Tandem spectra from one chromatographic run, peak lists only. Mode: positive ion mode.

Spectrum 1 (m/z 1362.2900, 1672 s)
strong (>30%): 1246.7758 1266.5673 1274.0596 1280.7260 1297.3307 1319.9326 1325.1692 1329.8848 1332.5073 1333.5862 1337.0817 1342.1567 1343.8252
medium (5-30%): 1267.7538 1272.1425 1310.5754 1337.9102 1342.9055

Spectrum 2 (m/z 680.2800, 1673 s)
strong (>30%): 661.3076 662.3459
medium (5-30%): 489.2578 507.3151 513.3211 619.2300 620.3729 623.2294 624.3367 663.4575
weak (<5%): 605.2842 607.0889 618.5568 643.1569 648.5981 665.2184 670.3696 671.1689

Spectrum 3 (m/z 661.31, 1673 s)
strong (>30%): 605.4254
medium (5-30%): 247.3048 335.2120 452.4991 549.3365 550.3306 606.4155 617.4528 630.0223 644.4630
weak (<5%): 357.3887 468.0974 574.4451 602.0618 634.2042 643.2502

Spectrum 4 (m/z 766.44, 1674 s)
strong (>30%): 749.3358
medium (5-30%): 291.2319 335.2471 750.4367
weak (<5%): 309.1523 353.0617 661.3904 705.2652

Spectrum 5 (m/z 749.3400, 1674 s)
strong (>30%): 291.2921 335.2358
medium (5-30%): 247.2321 264.9899 279.1451 299.2025 309.0690 323.1351 353.2872 387.4155 397.2921 422.9666 425.0414 441.3837 617.4828 623.3900 661.3244 705.4079

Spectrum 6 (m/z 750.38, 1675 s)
strong (>30%): 291.1324 292.2109 335.0903 624.3694 662.5021 706.4832
medium (5-30%): 221.0421 235.2119 247.1614 255.3177 265.1404 299.0992 309.2466 336.2746 442.2240 618.3693 623.3335 705.8749

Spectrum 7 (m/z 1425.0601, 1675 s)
strong (>30%): 1335.9907 1393.3706 1400.1530 1400.9656 1406.5128
medium (5-30%): 629.3723 939.4570 940.4861 941.4374 1025.5044 1339.1250 1342.1694 1353.1777 1362.2839 1362.9784 1395.0541 1402.7712 1404.4301

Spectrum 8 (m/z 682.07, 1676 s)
strong (>30%): 663.2294 664.3975
medium (5-30%): 513.2131
weak (<5%): 665.2853

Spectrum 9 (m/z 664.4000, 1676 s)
strong (>30%): 607.3804 608.3532
medium (5-30%): 551.2516 552.4267
weak (<5%): 339.2482 644.9346

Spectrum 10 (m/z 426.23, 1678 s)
strong (>30%): 341.1543 342.1298
medium (5-30%): 272.0688 343.2072
weak (<5%): 240.0118 250.0966 297.1459 411.2676

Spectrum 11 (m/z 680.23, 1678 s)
strong (>30%): 661.3682 662.4057
medium (5-30%): 489.2624 507.1651 513.2849 567.1725 605.6360 620.3567 622.3311 623.1930 624.2804 642.0175 642.9786 644.1226 648.0732 663.4172
weak (<5%): 353.0765 619.2444

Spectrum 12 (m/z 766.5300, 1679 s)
strong (>30%): 749.3467 750.3763
medium (5-30%): 291.1571
weak (<5%): 247.2822 309.1992 335.2258 353.1666 661.3262 705.3091

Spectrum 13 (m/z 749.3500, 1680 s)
strong (>30%): 291.2889 335.2000 661.4037 705.3776
medium (5-30%): 218.9205 221.1080 235.1793 247.2361 265.1023 299.1831 309.0966 317.2537 343.2196 353.0766 397.1573 529.3041 617.3011 623.3581

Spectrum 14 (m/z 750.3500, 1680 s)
strong (>30%): 291.2395 292.2666 336.2413 624.0500 706.1766
medium (5-30%): 237.1608 247.2613 248.2203 265.2250 309.0974 317.1697 318.3316 324.0212 335.1867 344.3209 485.9562 530.2803 662.2808

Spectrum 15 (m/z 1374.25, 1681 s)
strong (>30%): 1343.6263 1344.9465
medium (5-30%): 677.2456 709.6891 1180.4353 1204.8071 1283.9849 1305.0754 1312.9218 1317.6810 1321.2715 1335.8273 1342.1569 1342.8132 1354.1919 1355.0598 1356.0425 1356.9470

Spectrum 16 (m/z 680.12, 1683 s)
strong (>30%): 661.3785
medium (5-30%): 489.3244 507.2809 619.1441 622.4672 623.2990 643.0743 660.5822 662.3144 663.3263
weak (<5%): 291.3073 513.4594 567.3447 624.4567 635.4742 646.6781 650.8932 678.5735

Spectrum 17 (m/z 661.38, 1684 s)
strong (>30%): 549.4291 605.3183
medium (5-30%): 191.1502 291.3468 299.2194 441.3787 474.1653 475.3289 489.1645 507.1883 545.2543 550.5383 606.4135 617.0906 620.5540 643.3550 644.5148 646.1649

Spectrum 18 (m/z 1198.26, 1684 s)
strong (>30%): 730.2205 731.1946 732.3046 785.1124 785.9338 786.9810 841.9810
medium (5-30%): 563.2159 564.2670 676.5093 677.4469 729.2200 733.4526 788.1847 843.0447 921.7112 1155.9116 1179.5325

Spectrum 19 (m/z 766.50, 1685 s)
strong (>30%): 749.3378 750.4461
medium (5-30%): 291.3073
weak (<5%): 265.1148 309.1413 335.1494 353.2260 661.3201 705.3332

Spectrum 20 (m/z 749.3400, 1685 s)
strong (>30%): 291.2863 309.1755 335.1884
medium (5-30%): 221.1635 235.1005 247.2436 265.1320 289.2870 305.1929 333.1716 343.3374 353.1497 441.2979 529.4037 535.4708 623.3774 661.4372 705.2837

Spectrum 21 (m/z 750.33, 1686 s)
strong (>30%): 291.1957 292.2577 624.3879 662.5129 706.5052
medium (5-30%): 248.2758 306.0978 309.3032 336.2889 344.3369 353.1871 387.3654 398.2825 486.2413 530.4070 618.3422 643.4639 661.7769

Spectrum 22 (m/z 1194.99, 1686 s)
strong (>30%): 563.2852 619.3229 675.4010 729.0411 731.4499 785.0118 840.9780
medium (5-30%): 564.3312 676.3267 730.0089 732.6103 784.2751 787.6755 840.2008 897.0857 1161.2606 1169.2654 1175.4141

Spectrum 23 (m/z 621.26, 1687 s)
strong (>30%): 544.2473 545.2535
medium (5-30%): 529.2460 543.2665 557.2430 558.3061 561.2631 562.2815 603.2281 604.2648
weak (<5%): 515.3484 516.3299 527.3329 559.3785 560.5717 585.1797

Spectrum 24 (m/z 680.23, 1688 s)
strong (>30%): 661.4171 662.3639
medium (5-30%): 489.2566 507.3506 513.4094 618.1846 618.9498 622.6150 623.3748 624.4448 660.6909 663.4450 667.6729
weak (<5%): 291.2630 485.3143 490.3412 605.4172 647.5177

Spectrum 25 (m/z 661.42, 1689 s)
strong (>30%): 605.3489 606.3798
medium (5-30%): 217.0467 247.0101 291.2171 349.1180 353.1425 397.2350 425.3251 467.0801 475.5369 545.1899 550.5237 601.9641 617.5836 634.5750 643.2227 644.1406

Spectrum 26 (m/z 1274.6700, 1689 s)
strong (>30%): 671.2583 1217.9303 1218.9043 1230.0837 1239.3005 1248.3242 1252.2137 1257.8462
medium (5-30%): 1093.6160 1188.0029 1213.5482 1215.0543 1238.5804 1244.1038 1245.7395 1247.2936 1255.5892 1256.8527

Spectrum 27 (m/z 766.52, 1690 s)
strong (>30%): 749.3522
medium (5-30%): 291.2305 750.4504
weak (<5%): 265.0993 309.1592 335.2087 353.1559 661.4279 705.3130

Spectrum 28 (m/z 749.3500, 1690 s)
strong (>30%): 291.2514 623.3044 661.3303 705.3492
medium (5-30%): 221.1102 235.1590 247.1983 255.1731 279.1650 289.2314 299.1268 317.2141 319.2445 322.9601 335.1274 353.2597 513.3542 529.2742

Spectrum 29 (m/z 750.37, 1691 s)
strong (>30%): 291.2538 292.2979 335.1680 662.4485 706.3510
medium (5-30%): 221.1102 235.0977 247.2206 280.0935 299.2290 309.1123 336.2522 353.0491 397.1152 470.3749 530.3039 624.0112 732.2551

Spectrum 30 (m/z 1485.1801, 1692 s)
strong (>30%): 932.4374 1244.4790 1283.6761 1395.6605 1422.5675 1423.5553 1430.8186 1433.4945 1448.6222 1449.3672 1450.9565 1453.4867 1458.2445 1461.0123 1464.7343 1465.9518 1467.9636 1474.6332

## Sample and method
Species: Pelagomonas sp.
Mass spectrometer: LTQ XL
Preparation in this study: Total lipid extracts of phytoplankton cultures analysed by LC-MS on an LTQ XL in positive ion mode.
Sample: extract: total lipid extract; medium: iron-free medium; method: LTQ XL, positive mode; strain: CCMP1756
Project: Eukaryotic marine phytoplankton cultures total lipid extracts positive mode
Repository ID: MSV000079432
